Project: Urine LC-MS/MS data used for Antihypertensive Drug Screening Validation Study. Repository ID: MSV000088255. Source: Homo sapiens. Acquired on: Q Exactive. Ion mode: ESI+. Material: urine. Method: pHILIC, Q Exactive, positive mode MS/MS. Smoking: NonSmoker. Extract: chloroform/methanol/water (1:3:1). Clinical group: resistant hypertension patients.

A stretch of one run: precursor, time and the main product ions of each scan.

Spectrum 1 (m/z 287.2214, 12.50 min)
> 55.0547 15
> 65.9277 6
> 69.0700 89
> 111.1162 100

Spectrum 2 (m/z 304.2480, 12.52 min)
> 53.0025 4
> 55.0544 11
> 69.0700 67
> 71.0492 1
> 83.0858 2
> 111.1164 100
> 199.1684 13

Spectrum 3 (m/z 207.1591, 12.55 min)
> 55.0547 22
> 57.0120 4
> 57.0700 33
> 83.0607 9
> 89.0595 100
> 101.0964 8
> 133.0859 12

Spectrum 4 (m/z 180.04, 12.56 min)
> 56.9652 100
> 81.1160 3
> 97.9911 7
> 105.0333 29
> 116.0023 9
> 120.1501 4

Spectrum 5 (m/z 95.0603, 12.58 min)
> 53.9978 95
> 54.0343 60
> 68.0496 27
> 95.0601 100

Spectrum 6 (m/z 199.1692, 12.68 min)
> 53.0026 9
> 55.0548 16
> 57.0700 2
> 69.0699 100
> 71.0492 2
> 83.0851 3
> 111.1162 63
> 157.0720 2
> 171.0859 2
> 181.0710 2

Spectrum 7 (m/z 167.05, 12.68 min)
> 56.0406 2
> 62.0360 2
> 108.0110 19
> 125.1077 3
> 126.0219 100
> 139.1232 3

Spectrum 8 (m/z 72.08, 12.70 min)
> 53.0389 1
> 55.0547 34
> 56.0498 2
> 57.0578 17
> 72.0810 100

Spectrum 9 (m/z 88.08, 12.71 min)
> 53.0389 2
> 68.0496 2
> 70.0650 100
> 71.0492 5
> 71.0685 5

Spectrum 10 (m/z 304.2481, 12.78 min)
> 53.0028 6
> 55.0544 13
> 69.0700 74
> 71.0492 3
> 83.0851 4
> 89.0595 1
> 111.1164 100
> 142.9483 1
> 164.9301 6
> 199.1686 13

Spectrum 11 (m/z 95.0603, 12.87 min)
> 53.9978 80
> 54.0343 41
> 64.9140 3
> 68.0497 23
> 95.0601 100

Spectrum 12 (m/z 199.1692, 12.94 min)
> 53.0023 4
> 55.0547 17
> 69.0700 100
> 71.0492 2
> 74.0964 2
> 83.0858 4
> 101.0155 2
> 111.1164 64
> 119.8608 2

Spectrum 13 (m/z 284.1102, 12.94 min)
> 178.0766 15
> 202.0758 20
> 203.0860 15
> 204.0943 9
> 215.0857 100
> 216.0945 75
> 221.0412 25
> 234.0500 57
> 266.1012 18
> 284.1115 19

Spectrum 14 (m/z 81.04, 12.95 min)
> 53.9977 37
> 54.0343 100
> 60.8867 4
> 64.0443 4

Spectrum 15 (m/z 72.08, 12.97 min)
> 53.0389 1
> 55.0548 34
> 56.0498 1
> 57.0575 18
> 72.0810 100

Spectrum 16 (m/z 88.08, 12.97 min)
> 53.0386 3
> 60.0810 2
> 70.0650 100
> 71.0492 3
> 71.0685 3

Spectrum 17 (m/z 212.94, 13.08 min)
> 58.0655 23
> 59.0688 8
> 62.9819 7
> 73.0840 15
> 88.0754 4
> 123.0108 9
> 124.0134 6
> 128.9529 100
> 168.0701 18
> 169.0727 5

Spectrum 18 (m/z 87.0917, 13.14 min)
> 53.0184 1
> 53.0389 11
> 58.0655 3
> 70.0650 100
> 87.0920 20

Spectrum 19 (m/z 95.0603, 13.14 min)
> 53.9978 81
> 54.0344 48
> 68.0491 18
> 84.1066 4
> 95.0601 100

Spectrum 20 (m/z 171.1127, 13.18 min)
> 55.0543 9
> 57.0578 11
> 72.0445 20
> 72.0805 20
> 84.0810 11
> 89.0708 11
> 100.1125 12
> 108.0805 12
> 125.1077 100
> 171.1132 81

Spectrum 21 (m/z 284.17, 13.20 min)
> 178.0788 18
> 202.0791 23
> 203.0850 15
> 215.0858 100
> 216.0947 79
> 221.0411 22
> 223.0594 11
> 234.0500 57
> 237.0746 11
> 266.1012 21

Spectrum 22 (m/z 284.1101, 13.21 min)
> 178.0768 15
> 202.0769 19
> 203.0859 14
> 215.0861 100
> 216.0948 69
> 221.0407 18
> 223.0597 9
> 234.0502 53
> 266.1011 19
> 284.1105 14

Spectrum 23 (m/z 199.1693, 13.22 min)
> 53.0023 10
> 55.0545 17
> 67.0544 2
> 69.0701 100
> 71.0492 2
> 83.0851 3
> 84.0810 3
> 102.8970 2
> 111.1165 78
> 181.0711 2

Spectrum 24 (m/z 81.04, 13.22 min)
> 53.9977 12
> 54.0343 100

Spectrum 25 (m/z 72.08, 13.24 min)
> 53.0389 1
> 55.0547 36
> 56.0498 3
> 57.0574 17
> 72.0810 100

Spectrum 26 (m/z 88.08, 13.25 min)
> 53.0023 3
> 70.0650 100
> 71.0492 4
> 71.0685 4

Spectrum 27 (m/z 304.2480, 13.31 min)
> 53.0024 6
> 55.0544 12
> 69.0700 77
> 71.0492 1
> 83.0851 3
> 111.1164 100
> 199.1685 13

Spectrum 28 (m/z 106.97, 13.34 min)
> 62.9820 100
> 72.0810 7
> 74.0965 97
> 102.1281 4

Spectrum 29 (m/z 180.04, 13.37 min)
> 53.0389 4
> 56.9652 100
> 97.9911 8
> 105.0335 20
> 116.0023 9
> 150.9445 4
> 174.8442 4

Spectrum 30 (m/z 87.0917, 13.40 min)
> 53.0389 11
> 58.0655 4
> 58.9514 1
> 70.0650 100
> 87.0918 17

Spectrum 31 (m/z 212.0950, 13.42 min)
> 53.0023 2
> 58.0652 17
> 59.0494 2
> 70.0649 2
> 72.0807 9
> 88.0755 3
> 90.0914 9
> 123.0109 13
> 168.0680 4
> 212.0959 100

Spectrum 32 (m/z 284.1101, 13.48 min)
> 178.0789 14
> 202.0765 25
> 203.0853 15
> 215.0859 100
> 216.0946 83
> 221.0412 22
> 234.0502 60
> 249.0722 9
> 266.1012 21
> 284.1103 20

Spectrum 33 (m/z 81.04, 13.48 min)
> 53.9977 25
> 54.0343 100
> 54.9429 6
> 65.9938 5
> 66.9712 5

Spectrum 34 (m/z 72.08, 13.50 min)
> 53.0389 1
> 55.0547 32
> 56.0498 3
> 57.0574 17
> 72.0810 100

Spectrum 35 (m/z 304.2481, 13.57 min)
> 53.0027 6
> 55.0547 13
> 69.0700 82
> 71.0492 1
> 83.0859 3
> 111.1164 100
> 199.1683 14

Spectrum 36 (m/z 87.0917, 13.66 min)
> 53.0389 11
> 58.0655 4
> 60.9846 1
> 70.0650 100
> 87.0918 19

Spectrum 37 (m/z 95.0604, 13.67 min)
> 53.9978 76
> 54.0343 34
> 68.0497 9
> 95.0601 100

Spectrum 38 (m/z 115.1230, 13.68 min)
> 55.0547 37
> 56.0498 1
> 57.0578 8
> 70.0655 3
> 72.0810 100
> 74.0964 41
> 98.0961 6
> 115.1233 4

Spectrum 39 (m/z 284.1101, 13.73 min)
> 178.0766 12
> 202.0765 22
> 203.0855 14
> 204.0939 8
> 215.0858 100
> 216.0947 59
> 221.0412 20
> 234.0502 53
> 266.1013 18
> 284.1099 17

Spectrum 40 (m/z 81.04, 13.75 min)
> 53.9977 37
> 54.0344 100

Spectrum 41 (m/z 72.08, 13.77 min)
> 53.0389 1
> 55.0547 30
> 56.0498 2
> 57.0578 18
> 72.0810 100

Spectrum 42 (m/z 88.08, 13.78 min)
> 53.0023 2
> 53.0389 4
> 57.0864 2
> 60.0810 3
> 70.0650 100
> 71.0492 4
> 71.0685 3

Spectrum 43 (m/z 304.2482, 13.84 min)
> 53.0025 6
> 55.0544 13
> 69.0701 71
> 71.0492 2
> 83.0851 2
> 111.1165 100
> 199.1684 9

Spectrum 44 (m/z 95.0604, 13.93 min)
> 53.9978 78
> 54.0342 45
> 68.0496 17
> 79.9432 5
> 95.0600 100

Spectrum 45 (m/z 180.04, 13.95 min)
> 56.9651 100
> 61.0465 2
> 97.9911 5
> 105.0335 12
> 116.0023 11
> 116.9010 2
> 124.8956 3
> 162.0766 11

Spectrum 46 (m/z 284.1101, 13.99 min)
> 178.0763 15
> 202.0766 25
> 203.0855 15
> 215.0861 100
> 216.0920 88
> 221.0407 25
> 234.0501 56
> 237.0704 11
> 266.1015 26
> 284.1106 22

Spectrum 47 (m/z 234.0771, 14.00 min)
> 62.9293 35
> 144.9930 30
> 169.0768 6
> 173.0815 7
> 187.8825 100
> 192.1586 7
> 210.9000 43
> 217.1079 29
> 231.1135 6
> 234.0776 10

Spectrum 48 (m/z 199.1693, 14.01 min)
> 53.0023 7
> 55.0543 19
> 69.0700 100
> 83.0858 2
> 89.9988 1
> 111.1164 62
> 127.1633 1
> 158.1549 2
> 182.8286 2

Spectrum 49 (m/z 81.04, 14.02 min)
> 53.9977 22
> 54.0343 100

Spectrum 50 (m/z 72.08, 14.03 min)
> 53.0389 1
> 55.0548 34
> 56.0498 3
> 57.0574 18
> 72.0810 100

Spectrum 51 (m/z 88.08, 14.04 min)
> 50.9420 2
> 53.0389 3
> 60.0810 2
> 70.0650 100
> 71.0492 5
> 71.0685 3

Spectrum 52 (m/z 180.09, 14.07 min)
> 56.9652 100
> 97.0285 3
> 97.0639 2
> 97.9911 4
> 105.0335 4
> 113.9698 2
> 116.0020 14
> 162.0766 4

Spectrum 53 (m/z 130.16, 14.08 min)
> 57.0700 12
> 70.0649 10
> 84.0810 7
> 121.0281 6
> 125.0043 7
> 130.1586 100

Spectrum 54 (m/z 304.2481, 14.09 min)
> 53.0024 5
> 55.0544 11
> 57.0700 1
> 69.0701 68
> 83.0851 2
> 111.1164 100
> 199.1684 11

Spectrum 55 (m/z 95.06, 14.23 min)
> 53.9978 100
> 54.0344 51
> 68.0496 22
> 95.0601 97

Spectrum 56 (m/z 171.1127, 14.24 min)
> 55.0547 8
> 57.0574 8
> 72.0446 20
> 72.0811 16
> 89.0708 11
> 100.1125 11
> 108.0805 10
> 111.0920 7
> 125.1077 100
> 171.1133 81

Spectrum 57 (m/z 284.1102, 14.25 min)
> 178.0780 15
> 202.0791 28
> 203.0852 15
> 204.0949 13
> 215.0857 100
> 216.0945 76
> 221.0408 23
> 234.0498 56
> 266.1011 21
> 284.1097 21

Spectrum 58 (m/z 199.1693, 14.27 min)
> 53.0027 9
> 55.0544 14
> 57.0701 2
> 67.0544 1
> 69.0700 100
> 71.0492 2
> 74.0958 1
> 111.1164 68
> 158.1531 2
> 181.0711 2

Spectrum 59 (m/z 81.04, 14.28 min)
> 52.9902 4
> 53.9977 20
> 54.0343 100
> 61.9610 4

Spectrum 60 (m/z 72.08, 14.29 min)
> 53.0389 1
> 55.0548 35
> 56.0498 3
> 57.0574 19
> 68.0497 1
> 72.0810 100
